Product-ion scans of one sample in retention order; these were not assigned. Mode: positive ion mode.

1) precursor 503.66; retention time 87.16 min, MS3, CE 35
{"msms": [[263.236,999],[444.321,553],[417.139,432],[245.346,324],[476.452,259],[443.344,208],[445.452,181],[458.373,111],[350.623,87],[417.746,58],[406.555,56],[264.658,52],[486.457,43],[333.062,40],[321.001,32],[155.147,31],[332.033,27],[322.035,25],[312.190,24],[474.350,21],[172.800,20],[181.070,17],[193.129,16],[275.194,16],[307.275,16],[165.178,14],[361.347,13],[184.016,13],[261.617,12],[242.337,12],[304.624,12],[309.016,12],[161.056,11],[265.462,11]]}

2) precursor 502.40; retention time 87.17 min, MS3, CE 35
{"msms": [[443.297,999],[444.342,108],[163.068,35],[307.285,24],[263.299,21]]}

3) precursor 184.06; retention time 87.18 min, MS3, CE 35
{"msms": [[85.917,999],[125.021,505],[165.997,74],[60.102,55],[103.762,37],[71.070,27]]}

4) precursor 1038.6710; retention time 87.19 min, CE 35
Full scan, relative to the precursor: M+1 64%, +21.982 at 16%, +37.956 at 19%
{"msms": [[1020.628,999],[685.430,894],[907.458,206],[1002.537,129],[889.498,119],[667.557,115],[580.424,105],[679.547,103],[925.547,96],[554.418,86],[810.651,86],[794.444,66],[441.193,61],[598.433,51],[467.284,50],[776.315,44],[861.337,42],[423.135,42],[572.285,41],[661.462,40],[536.163,39],[1010.672,38],[562.452,35],[792.538,34],[686.529,31],[508.245,30],[395.299,29],[354.087,27],[923.518,23],[879.218,23],[933.311,22],[695.330,22],[921.603,22],[579.801,21],[449.170,21],[880.036,20]]}

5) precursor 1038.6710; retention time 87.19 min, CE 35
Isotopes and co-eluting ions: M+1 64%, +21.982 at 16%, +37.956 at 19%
{"msms": [[1021.619,999],[686.479,686],[685.453,671],[1020.546,293],[908.485,253],[1003.666,173],[581.423,106],[668.536,92],[580.383,91],[907.587,74],[890.437,67],[926.602,65],[680.408,64],[554.421,61],[441.342,59],[925.722,59],[811.569,58],[794.635,56],[667.416,51],[795.486,51],[662.547,44],[879.857,44],[679.365,44],[1011.747,44],[777.427,43],[889.354,42],[906.800,41],[1002.648,41],[442.229,40],[792.772,40],[509.287,35],[993.577,35],[468.415,35],[467.418,35],[698.414,34],[924.914,34]]}

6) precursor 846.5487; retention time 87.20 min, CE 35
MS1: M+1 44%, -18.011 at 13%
{"msms": [[828.799,999],[827.631,558],[800.300,385],[796.648,342],[821.147,291],[823.425,265],[810.635,233],[809.910,211],[812.624,181],[758.140,165],[510.305,164],[727.116,151],[733.608,105],[760.648,98],[830.775,97],[600.366,88],[831.587,76],[786.734,70],[700.656,69],[732.331,66],[833.103,63],[325.125,61],[492.476,59],[776.627,57],[792.599,53],[748.117,51],[440.440,50],[728.838,43],[816.719,40],[669.532,37],[450.668,30]]}

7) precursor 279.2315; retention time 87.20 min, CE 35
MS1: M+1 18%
{"msms": [[261.216,999],[243.127,632],[209.198,242],[137.035,228],[223.145,191],[150.997,186],[179.082,171],[177.106,153],[195.141,150],[205.109,149],[164.982,146],[173.115,130],[161.128,97],[218.971,88],[109.072,86],[191.154,86],[123.049,85],[147.004,78],[181.078,77],[94.958,65],[135.053,62],[163.091,61],[167.001,61],[80.987,55],[159.179,52],[120.009,52],[237.260,49],[221.230,48],[120.921,47],[119.082,45],[233.172,39],[149.092,38],[131.095,37],[182.927,36],[145.191,35],[154.980,34]]}

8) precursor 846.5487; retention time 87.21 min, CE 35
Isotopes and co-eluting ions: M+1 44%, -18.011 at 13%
{"msms": [[829.222,999],[828.229,549],[728.500,513],[536.816,424],[814.419,417],[718.499,334],[829.834,314],[598.398,280],[811.558,264],[714.995,253],[689.546,245],[832.289,216],[607.390,214],[784.633,206],[761.519,195],[285.041,190],[511.348,190],[688.494,176],[834.126,173],[683.254,167],[801.892,166],[533.455,163],[800.278,158],[576.506,145],[510.576,140],[620.476,131],[817.115,125],[439.246,118],[531.433,115],[455.204,113],[629.563,100],[515.566,91],[774.711,83],[716.482,82],[649.565,79],[575.001,75]]}

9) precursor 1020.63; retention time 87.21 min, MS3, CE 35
{"msms": [[685.489,999],[1002.050,624],[889.524,488],[1002.711,420],[467.248,391],[792.786,227],[562.057,216],[643.128,195],[907.626,181],[794.658,176],[748.865,166],[619.368,163],[730.396,153],[870.223,148],[695.938,147],[536.161,122],[335.867,117],[562.856,117],[753.485,117],[485.629,106],[679.748,105],[984.212,97],[860.780,95],[324.345,90],[534.666,88],[667.475,83],[975.594,73],[519.211,71],[1003.769,70],[776.622,68],[793.939,64],[471.272,59],[449.324,58],[572.624,55],[774.722,54],[721.682,44]]}

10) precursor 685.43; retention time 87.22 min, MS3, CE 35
{"msms": [[441.358,999],[554.445,550],[395.384,258],[667.404,257],[536.246,238],[328.208,177],[455.359,151],[526.451,136],[508.314,124],[422.977,107],[568.147,99],[226.994,98],[360.369,95],[459.228,95],[342.301,79],[483.368,68],[341.686,65],[572.467,64],[229.212,53],[326.094,47],[423.587,42],[282.292,40],[413.277,38],[550.277,34],[523.495,32],[358.083,29],[463.173,27],[622.616,25],[256.996,24],[281.203,17],[509.322,16],[211.862,16],[621.523,15],[183.915,14],[228.554,14],[340.131,12]]}

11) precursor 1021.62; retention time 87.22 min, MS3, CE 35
{"msms": [[1003.678,999],[563.146,377],[504.375,373],[441.497,264],[976.816,259],[351.061,254],[730.567,213],[831.714,203],[431.048,190],[668.479,178],[977.744,153],[908.813,141],[922.749,139],[993.924,128],[375.639,114],[667.457,106],[482.091,104],[336.253,94],[574.027,85],[766.814,78],[975.587,77],[681.025,77],[676.568,71],[702.485,65],[685.524,35]]}

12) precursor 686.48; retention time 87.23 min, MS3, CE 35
{"msms": [[442.311,999],[668.205,916],[423.697,665],[455.207,608],[509.438,483],[229.380,389],[227.888,366],[329.408,363],[395.086,360],[441.113,355],[554.940,338],[622.455,320],[456.119,297],[650.766,240],[508.086,233],[343.421,228],[451.195,157],[527.433,153],[450.123,140],[340.747,125],[510.484,123],[282.514,118],[459.956,117],[313.903,115],[341.895,112],[526.459,107],[328.393,101],[360.500,101],[428.248,99],[437.407,92],[379.245,85],[397.142,82],[281.199,75],[551.376,75],[625.727,74],[347.115,71]]}

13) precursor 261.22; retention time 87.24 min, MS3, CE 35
{"msms": [[243.367,999],[135.072,263],[173.085,178],[121.038,145],[145.243,95],[215.043,91],[163.129,77],[148.994,75],[130.925,57],[189.369,54],[140.871,47],[195.271,43],[187.075,43]]}

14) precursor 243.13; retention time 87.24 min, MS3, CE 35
{"msms": [[173.068,999],[187.262,725],[215.222,372],[201.146,331],[147.153,275],[145.301,232],[159.108,189],[108.981,149],[121.028,133],[131.037,122],[135.207,98],[175.160,91],[163.050,61],[199.043,52],[107.031,49],[93.080,47],[161.580,40],[122.975,34],[97.161,27],[149.332,27]]}

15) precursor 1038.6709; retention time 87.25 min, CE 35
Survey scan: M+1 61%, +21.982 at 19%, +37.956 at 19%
{"msms": [[1020.634,999],[685.372,766],[907.535,400],[889.303,204],[810.512,125],[441.159,122],[879.607,114],[679.443,100],[568.138,93],[649.532,88],[1002.656,82],[794.456,76],[485.347,71],[579.967,65],[354.038,59],[933.892,54],[749.452,52],[994.400,50],[667.508,47],[711.482,47],[324.039,46],[687.700,46],[570.496,43],[448.970,42],[697.532,42],[686.033,39],[455.240,38],[562.355,35],[780.328,30],[925.792,30],[964.576,26],[806.600,26],[774.341,25],[726.576,24],[598.243,23],[849.852,23]]}

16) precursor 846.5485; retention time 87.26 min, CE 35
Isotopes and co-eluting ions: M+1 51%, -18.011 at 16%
{"msms": [[828.763,999],[800.649,441],[827.861,402],[788.866,189],[799.632,186],[545.433,165],[810.522,162],[586.351,162],[797.582,156],[581.960,153],[746.750,133],[550.732,129],[779.388,109],[687.029,105],[753.476,105],[672.064,102],[655.331,100],[644.259,98],[510.712,93],[492.593,91],[682.323,86],[815.893,86],[595.415,86],[632.496,81],[640.585,77],[573.306,76],[604.694,74],[714.556,70],[802.641,70],[809.301,70],[673.233,70],[459.504,69],[617.012,66],[757.779,66],[564.620,63],[742.410,61]]}

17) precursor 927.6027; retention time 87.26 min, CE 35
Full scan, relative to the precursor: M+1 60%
{"msms": [[681.457,999],[572.398,717],[621.630,279],[582.333,278],[909.638,219],[794.746,185],[499.211,170],[366.999,163],[896.653,155],[808.430,150],[910.255,149],[815.353,132],[913.327,124],[690.213,118],[693.047,100],[667.434,92],[520.416,91],[672.712,89],[789.325,88],[618.669,88],[769.095,83],[868.620,81],[559.142,71],[613.267,56],[417.353,54],[810.453,53],[779.144,41],[883.472,41],[609.295,35]]}

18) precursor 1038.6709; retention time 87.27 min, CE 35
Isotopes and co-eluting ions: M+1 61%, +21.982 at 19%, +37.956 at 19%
{"msms": [[1021.620,999],[686.415,752],[685.488,693],[908.522,300],[441.198,193],[1020.533,172],[890.409,159],[508.368,158],[1003.528,139],[1002.767,126],[926.601,125],[668.643,124],[698.489,105],[794.858,101],[793.561,97],[907.583,80],[906.808,77],[581.452,72],[396.372,71],[580.289,70],[599.326,70],[889.421,70],[1011.354,69],[811.088,64],[767.739,61],[536.431,60],[923.236,60],[509.443,59],[993.151,57],[563.334,57],[925.558,52],[680.309,50],[909.187,50],[667.775,46],[924.283,46],[519.970,44]]}

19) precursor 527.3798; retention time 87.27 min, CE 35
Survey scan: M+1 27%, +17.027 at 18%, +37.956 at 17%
{"msms": [[396.144,999],[509.270,277],[325.234,119],[367.854,82],[260.198,15],[494.669,13]]}

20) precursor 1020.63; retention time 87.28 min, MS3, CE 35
{"msms": [[1002.656,999],[871.796,923],[562.572,732],[794.312,471],[649.371,459],[791.738,375],[667.727,356],[776.308,354],[679.462,346],[758.514,293],[861.679,293],[308.153,261],[903.575,245],[554.616,237],[948.043,195],[907.750,147],[651.486,146],[564.347,138],[685.772,134],[749.396,117]]}

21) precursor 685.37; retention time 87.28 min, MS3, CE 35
{"msms": [[441.260,999],[554.352,859],[667.687,560],[395.378,186],[360.140,181],[313.782,156],[339.954,151],[396.331,122],[469.330,110],[459.637,96],[378.194,75],[455.325,75],[639.243,75],[512.190,66],[413.506,60],[423.239,55],[508.526,55],[245.369,55],[227.380,44]]}

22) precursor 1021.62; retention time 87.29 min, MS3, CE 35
{"msms": [[562.624,999],[908.533,787],[1003.777,623],[686.475,538],[623.112,458],[563.698,424],[890.427,321],[763.924,209],[976.893,209],[749.837,197],[667.506,174]]}

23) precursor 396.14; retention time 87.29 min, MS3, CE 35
{"msms": [[325.202,999],[367.909,378],[378.470,11]]}

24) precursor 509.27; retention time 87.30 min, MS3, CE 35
{"msms": [[396.206,999],[480.672,87],[395.572,74],[350.439,58],[250.179,48],[463.422,26],[378.352,17],[298.281,14],[297.137,11]]}

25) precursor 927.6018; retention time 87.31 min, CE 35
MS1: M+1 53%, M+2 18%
{"msms": [[681.448,999],[572.340,390],[582.344,335],[909.646,292],[883.443,204],[837.439,194],[854.323,190],[908.232,189],[733.451,156],[889.656,156],[850.455,128],[841.129,111],[788.853,110],[585.364,104],[855.475,104],[808.858,103],[523.628,102],[777.297,97],[534.715,89],[659.564,87],[914.025,85],[683.501,81],[910.693,80],[765.891,78],[796.166,73],[325.780,67],[874.417,67],[755.727,65],[465.370,63],[441.240,62],[899.693,58],[717.497,52],[781.877,46],[813.307,42],[663.779,26],[765.057,22]]}

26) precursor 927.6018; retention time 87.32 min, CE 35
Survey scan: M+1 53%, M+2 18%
{"msms": [[573.378,999],[910.576,722],[840.638,655],[704.800,547],[682.403,488],[611.132,413],[489.345,405],[572.406,404],[911.440,361],[822.338,281],[784.849,256],[919.990,226],[875.314,226],[732.660,212],[652.479,208],[557.655,138],[687.458,118],[592.528,112],[800.961,98]]}

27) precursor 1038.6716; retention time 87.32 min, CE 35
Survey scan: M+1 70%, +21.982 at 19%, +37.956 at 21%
{"msms": [[1020.634,999],[685.492,931],[907.532,207],[810.471,150],[879.408,127],[570.555,115],[667.580,113],[889.478,98],[679.287,93],[572.394,89],[1010.603,86],[580.436,82],[1002.736,80],[441.185,76],[794.540,67],[925.550,65],[661.284,56],[554.237,53],[993.395,51],[911.531,50],[906.822,49],[449.394,47],[395.213,43],[423.100,43],[598.344,42],[526.522,42],[774.492,42],[649.183,40],[808.472,34],[929.939,32],[921.545,30],[713.019,30],[806.322,27],[568.542,26],[561.723,26],[562.356,25]]}

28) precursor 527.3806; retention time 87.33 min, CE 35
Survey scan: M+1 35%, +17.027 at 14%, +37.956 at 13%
{"msms": [[396.175,999],[509.228,347],[325.198,127],[367.990,78]]}

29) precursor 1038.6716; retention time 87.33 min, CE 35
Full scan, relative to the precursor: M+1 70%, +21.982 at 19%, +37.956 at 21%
{"msms": [[1021.862,999],[1003.563,738],[810.694,670],[686.511,412],[927.008,395],[908.559,325],[354.009,280],[598.496,275],[795.511,268],[924.634,239],[581.216,206],[580.194,205],[378.134,197],[640.098,166],[685.542,161],[442.093,143],[1002.360,135],[862.685,122],[779.650,113],[623.528,94],[519.968,84],[925.767,74],[537.522,64],[555.661,62],[871.294,51],[668.341,46],[1010.744,46],[993.819,32]]}

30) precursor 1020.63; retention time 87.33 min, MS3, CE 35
{"msms": [[1002.370,999],[776.284,823],[685.407,743],[667.424,737],[580.284,518],[907.598,502],[778.623,429],[889.633,263],[562.460,223],[455.326,220],[441.567,203],[905.787,188],[695.465,186],[619.300,183],[989.028,179],[992.309,178],[884.720,178],[336.240,170],[421.285,168],[551.945,159],[808.206,148],[976.816,143],[448.807,138],[903.391,119],[763.781,113],[679.161,106],[484.971,102],[960.384,97],[888.703,91],[431.167,83],[544.064,79],[792.262,70],[938.831,61],[748.595,60],[790.336,45],[758.287,45]]}

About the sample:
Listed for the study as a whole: food metagenome, blank sample
Mass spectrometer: LTQ-FT (Thermo Fisher Scientific)
Sample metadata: organism: food metagenome; food: Natto
Study: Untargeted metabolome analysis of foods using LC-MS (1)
